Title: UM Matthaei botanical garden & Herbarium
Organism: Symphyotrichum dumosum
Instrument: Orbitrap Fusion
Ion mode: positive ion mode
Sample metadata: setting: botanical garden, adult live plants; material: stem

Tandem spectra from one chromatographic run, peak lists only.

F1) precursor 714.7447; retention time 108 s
msms <- data.frame(moz = c(122.9246, 190.9116, 206.8858, 208.8837, 242.9244, 258.8990, 274.8731, 290.8473, 326.8863, 342.8599, 363.0898, 410.8470, 673.4184, 685.8324),
  RelativeIntensity = c(100, 40, 30, 2, 5, 72, 93, 11, 5, 9, 2, 6, 2, 2))

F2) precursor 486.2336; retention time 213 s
msms <- data.frame(moz = c(123.0439, 155.0701, 183.0651, 243.0849, 250.7370, 272.2174, 336.0009, 336.0364, 336.0963, 425.2466, 449.7572),
  RelativeIntensity = c(4, 13, 100, 6, 4, 4, 4, 12, 5, 4, 4))

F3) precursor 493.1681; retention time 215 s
msms <- data.frame(moz = c(50.0267, 51.0000, 54.9699, 56.0274, 64.9818, 144.9380, 198.0096, 205.0469, 266.0747, 493.1679),
  RelativeIntensity = c(2, 2, 2, 2, 2, 3, 2, 15, 10, 100))

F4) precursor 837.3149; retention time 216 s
msms <- data.frame(moz = c(61.0038, 175.2270, 335.9964, 336.0355, 336.0584, 397.0966, 397.1465, 425.2218, 463.1576, 501.7936, 746.3062),
  RelativeIntensity = c(3, 4, 12, 7, 3, 7, 81, 4, 100, 4, 5))

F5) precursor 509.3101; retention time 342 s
msms <- data.frame(moz = c(215.1283, 289.0532, 337.2725, 446.8295, 509.3088),
  RelativeIntensity = c(3, 22, 10, 3, 100))
